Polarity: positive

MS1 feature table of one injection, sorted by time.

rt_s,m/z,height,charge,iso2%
853,1096.155,7.2e1,2,-
853,1094.663,6.6e1,2,-
853,738.425,6.0e1,2,-
853,513.395,5.4e1,1,-
853,765.384,5.1e1,-,-
853,649.399,4.3e1,-,-
853,1450.886,3.3e1,-,-
853,253.180,2.8e1,-,-
853,383.195,2.5e1,-,-
853,759.524,2.1e1,-,-
853,1579.775,2.1e1,-,-
854,627.343,8.7e1,-,-
854,336.266,8.2e1,-,-
854,691.407,7.3e1,-,-
854,867.316,4.9e1,1,77
854,807.382,4.6e1,-,-
854,505.350,4.4e1,-,-
854,609.364,4.4e1,-,-
854,489.363,2.9e1,-,-
854,269.172,2.9e1,-,-
854,651.405,2.9e1,-,-
854,1450.405,2.6e1,-,-
854,703.416,2.4e1,-,-
854,626.323,2.3e1,-,-
854,507.364,2.1e1,-,-
854,730.494,6.9e1,-,-
854,749.426,6.3e1,1,24
854,661.334,3.4e1,-,-
854,507.182,2.5e1,-,-
855,769.389,6.1e1,-,-
855,383.189,3.0e1,-,-
855,817.386,2.7e1,-,-
855,650.416,2.5e1,-,-
856,764.382,4.5e1,-,-
856,352.319,6.4e1,-,-
856,625.326,4.6e1,2,-
856,1094.641,3.5e1,-,-
856,272.194,3.3e1,-,-
856,337.159,3.0e1,-,-
856,142.988,2.7e1,-,-
856,1249.654,2.6e1,1,-
856,771.381,2.2e1,-,-
856,760.385,2.1e1,-,-
857,353.270,8.4e1,-,-
857,352.325,5.1e1,-,-
857,625.820,3.7e1,1,-
857,487.357,3.2e1,-,-
857,770.399,3.0e1,-,-
857,254.087,2.8e1,2,-
857,101.071,2.1e1,-,-
858,337.278,8.5e1,-,-
858,271.089,6.0e1,-,-
858,562.332,2.3e1,-,-
858,355.284,7.2e1,-,-
858,672.434,6.6e1,-,-
858,338.286,2.4e1,-,-
859,618.423,7.7e1,1,-
859,672.421,7.0e1,-,-
859,581.401,6.8e1,-,-
859,673.431,6.3e1,-,-
859,573.393,5.4e1,1,-
859,245.228,4.2e1,-,-
859,598.398,3.4e1,-,-
859,597.392,2.7e1,-,-
859,575.407,2.3e1,-,-
859,167.105,2.2e1,-,-
859,582.414,3.0e1,-,-
860,184.990,6.1e1,-,-
861,140.996,4.1e1,-,-
861,839.503,2.8e1,-,-
861,145.954,2.7e1,-,-
861,165.992,2.3e1,-,-
861,143.961,6.7e1,-,-
862,685.117,2.2e1,-,-
863,536.184,2.1e1,-,-
864,243.883,3.5e1,-,-
864,1021.450,2.3e1,-,-
864,184.987,5.9e1,-,-
864,527.225,2.2e1,-,-
865,312.263,4.4e1,-,-
865,182.966,2.9e1,-,-
865,443.332,2.1e1,-,-
866,101.069,2.0e1,-,-
866,1021.464,2.8e1,-,-
867,449.259,3.8e1,-,-
867,284.909,2.1e1,-,-
867,641.117,2.1e1,-,-
867,270.598,3.1e1,-,-
867,511.229,2.3e1,-,-
868,540.190,5.0e1,-,-
868,313.272,3.9e1,-,-
868,141.985,4.3e1,-,-
869,374.304,2.0e1,-,-
870,367.191,3.6e1,-,-
870,531.396,2.2e1,-,-
871,270.598,3.1e1,-,-
871,965.546,5.6e1,1,-
871,497.317,2.5e1,-,-
872,965.528,5.2e1,-,-
872,542.192,3.6e1,-,-
